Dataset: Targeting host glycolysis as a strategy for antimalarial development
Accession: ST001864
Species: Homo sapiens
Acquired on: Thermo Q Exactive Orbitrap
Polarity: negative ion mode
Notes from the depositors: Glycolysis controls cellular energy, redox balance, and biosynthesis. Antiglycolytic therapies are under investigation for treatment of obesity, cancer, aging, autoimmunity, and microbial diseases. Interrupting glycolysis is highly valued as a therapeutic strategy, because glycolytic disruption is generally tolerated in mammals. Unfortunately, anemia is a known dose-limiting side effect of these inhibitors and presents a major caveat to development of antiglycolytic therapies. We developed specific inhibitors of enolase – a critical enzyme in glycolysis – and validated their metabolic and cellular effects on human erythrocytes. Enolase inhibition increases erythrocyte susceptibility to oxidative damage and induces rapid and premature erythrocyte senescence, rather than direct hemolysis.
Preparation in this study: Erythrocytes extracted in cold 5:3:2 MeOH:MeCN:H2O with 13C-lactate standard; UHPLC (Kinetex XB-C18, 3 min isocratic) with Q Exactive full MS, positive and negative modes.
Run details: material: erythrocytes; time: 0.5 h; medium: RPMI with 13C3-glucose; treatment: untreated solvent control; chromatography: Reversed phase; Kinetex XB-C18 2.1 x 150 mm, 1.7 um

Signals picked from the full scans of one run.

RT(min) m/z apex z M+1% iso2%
1.18 215.032 1.2e7 1 6 34
1.18 89.023 1.1e7 1 5 1
1.18 295.050 5.3e6 1 8 38
1.18 61.987 4.8e6 - - -
1.18 311.024 4.4e6 1 8 39
1.18 305.079 3.1e6 - - -
1.18 92.033 1.9e6 - - -
1.18 132.945 1.7e6 - - -
1.18 228.071 1.3e6 - - -
1.18 225.061 1.1e6 - - -
1.18 122.974 1.1e6 - - -
1.18 124.006 6.3e5 - - -
1.18 216.027 6.2e5 - - -
1.18 328.058 6.0e5 - - -
1.18 171.026 5.5e5 - - -
1.18 213.016 5.5e5 - - -
1.18 393.027 5.3e5 - - -
1.18 180.050 4.8e5 - - -
1.18 387.082 4.1e5 - - -
1.18 344.032 4.1e5 - - -
1.18 131.033 3.7e5 - - -
1.18 227.064 3.6e5 - - -
1.18 127.050 3.6e5 - - -
1.18 90.017 3.5e5 - - -
1.18 491.004 3.4e5 - - -
1.18 118.049 3.3e5 - - -
1.18 130.049 3.2e5 - - -
1.18 377.053 2.9e5 - - -
1.18 395.024 2.6e5 - - -
1.18 213.049 2.4e5 - - -
1.18 129.018 2.2e5 - - -
1.18 134.044 2.2e5 - - -
1.18 384.956 2.1e5 - - -
1.18 181.070 2.1e5 - - -
1.18 476.988 1.9e5 - - -
1.18 450.986 1.9e5 - - -
1.18 461.014 1.6e5 - - -
1.18 379.011 1.6e5 - - -
1.18 315.018 1.5e5 - - -
1.18 468.957 1.4e5 - - -
1.18 328.135 1.4e5 - - -
1.18 136.050 1.3e5 - - -
1.18 175.024 1.3e5 - - -
1.18 363.037 1.3e5 - - -
1.18 325.125 1.3e5 - - -
1.18 230.923 1.1e5 - - -
1.18 156.026 1.1e5 - - -
1.18 186.037 1.1e5 - - -
1.18 187.000 9.0e4 - - -
1.18 99.007 8.9e4 - - -
1.18 134.035 8.7e4 - - -
1.18 299.043 8.4e4 - - -
1.18 548.962 7.8e4 - - -
1.19 237.091 1.6e8 1 8 4
1.19 319.094 1.1e7 1 10 4
1.19 182.065 9.5e6 1 3 1
1.19 179.055 8.4e6 1 7 -
1.19 335.068 7.1e6 1 10 10
1.19 306.076 3.2e6 1 12 5
1.19 235.075 3.1e6 - - -
1.19 87.007 2.2e6 - - -
1.19 321.053 2.0e6 1 8 10
1.19 71.012 2.0e6 1 10 5
1.19 497.172 1.8e6 1 19 -
1.19 513.145 1.7e6 - - -
1.19 164.054 1.7e6 - - -
1.19 242.087 1.5e6 - - -
1.19 161.044 1.4e6 - - -
1.19 239.077 1.4e6 - - -
1.19 417.071 1.4e6 - - -
1.19 116.033 1.2e6 - - -
1.19 88.039 1.2e6 - - -
1.19 113.023 1.2e6 - - -
1.19 120.037 1.2e6 - - -
1.19 420.165 1.1e6 - - -
1.19 101.023 1.1e6 - - -
1.19 417.155 1.0e6 - - -
1.19 401.097 9.9e5 - - -
1.19 238.089 9.5e5 - - -
1.19 143.034 8.1e5 - - -
1.19 475.190 7.6e5 - - -
1.19 102.026 7.6e5 - - -
1.19 74.022 7.5e5 - - -
1.19 130.061 6.1e5 - - -
1.19 499.074 6.0e5 - - -
1.19 515.048 5.0e5 - - -
1.19 403.056 4.4e5 - - -
1.19 433.045 4.0e5 - - -
1.19 122.044 3.2e5 - - -
1.19 61.019 3.2e5 - - -
1.19 362.129 3.2e5 - - -
1.19 475.030 3.0e5 - - -
1.19 571.104 2.9e5 - - -
1.19 324.090 2.8e5 - - -
1.19 212.064 2.8e5 - - -
1.19 485.059 2.6e5 - - -
1.19 149.044 2.6e5 - - -
1.19 409.001 2.4e5 - - -
1.19 597.051 2.4e5 - - -
1.19 340.064 2.0e5 - - -
1.19 151.051 1.8e5 - - -
1.19 85.028 1.8e5 - - -
1.19 581.077 1.7e5 - - -
1.19 337.054 1.5e5 - - -
1.19 115.030 1.5e5 - - -
1.19 188.020 1.1e5 - - -
1.19 243.038 9.4e4 - - -
1.20 89.023 9.9e6 1 6 1
1.20 114.054 1.3e6 - - -
1.20 96.958 2.2e5 - - -
1.20 587.078 1.2e5 - - -
1.21 63.961 4.2e6 - - -
1.21 116.070 3.8e6 - - -
1.21 256.059 4.1e5 - - -
1.21 125.016 3.0e5 - - -
1.21 220.082 1.5e5 - - -
1.22 130.086 1.6e7 1 6 -
1.22 60.016 5.6e6 - - -
1.22 180.066 1.8e6 - - -
1.22 212.090 1.4e6 - - -
1.22 61.016 1.4e6 - - -
1.22 198.074 1.2e6 - - -
1.22 188.045 1.2e6 - - -
1.22 148.042 1.0e6 - - -
1.22 410.221 1.0e6 1 21 32
1.22 138.055 8.9e5 - - -
1.22 313.161 6.9e5 - - -
1.22 612.343 6.4e5 1 30 -
1.22 132.011 6.2e5 - - -
1.22 310.151 5.9e5 - - -
1.22 96.921 4.5e5 - - -
1.22 368.982 4.3e5 - - -
1.22 228.064 4.1e5 - - -
1.22 190.042 3.9e5 - - -
1.22 204.019 3.6e5 - - -
1.22 214.048 3.1e5 - - -
1.22 370.979 3.0e5 - - -
1.22 174.029 2.8e5 - - -
1.22 390.168 2.3e5 - - -
1.22 134.046 2.2e5 - - -
1.22 275.054 2.1e5 - - -
1.22 353.008 1.9e5 - - -
1.22 428.938 1.8e5 - - -
1.22 442.915 1.6e5 - - -
1.22 426.941 1.6e5 - - -
1.22 444.912 1.6e5 - - -
1.22 355.005 1.5e5 - - -
1.22 218.033 1.5e5 - - -
1.22 79.955 1.4e5 - - -
1.22 277.051 1.0e5 - - -
1.22 182.044 9.9e4 - - -
1.22 502.871 9.7e4 - - -
1.22 168.856 9.5e4 - - -
1.22 373.024 7.8e4 - - -
1.22 372.977 7.8e4 - - -
1.22 150.055 6.8e4 - - -
1.22 247.037 6.2e4 - - -
1.23 92.926 3.9e6 - - -
1.23 94.923 2.6e6 - - -
1.23 221.121 1.8e6 1 9 -
1.23 374.245 1.5e6 1 24 -
1.23 434.266 8.3e5 1 24 -
1.23 420.250 7.0e5 1 26 -
1.23 173.103 6.3e5 1 7 -
1.23 353.049 2.8e5 - - -
1.23 299.098 2.1e5 - - -
1.23 464.276 2.0e5 - - -
1.23 207.105 2.0e5 - - -
1.23 136.039 1.5e5 - - -
1.23 141.009 1.2e5 - - -
1.23 285.083 1.1e5 - - -
1.23 150.885 1.0e5 - - -
1.23 166.859 1.0e5 - - -
1.23 189.040 1.0e5 - - -
1.23 152.882 1.0e5 - - -
1.23 166.050 9.8e4 - - -
1.23 170.901 9.6e4 - - -
1.23 242.790 8.9e4 - - -
1.23 144.044 8.5e4 - - -
1.23 231.062 8.2e4 - - -
1.23 300.749 8.1e4 - - -
1.23 382.911 7.4e4 - - -
1.23 347.040 7.1e4 - - -
1.23 248.863 6.7e4 - - -
1.23 284.934 6.5e4 - - -
1.23 174.930 5.9e4 - - -
1.23 264.837 5.5e4 - - -
1.24 164.070 3.5e5 - - -
1.24 128.958 3.3e5 - - -
1.24 357.050 1.1e5 - - -
1.24 164.956 1.0e5 - - -
1.24 207.050 9.4e4 - - -
1.24 396.887 8.4e4 - - -
1.24 348.837 8.1e4 - - -
1.24 210.060 8.0e4 - - -
1.24 276.991 7.8e4 - - -
1.24 156.924 7.6e4 - - -
1.24 340.895 7.4e4 - - -
1.24 258.892 6.8e4 - - -
1.24 550.865 6.5e4 - - -
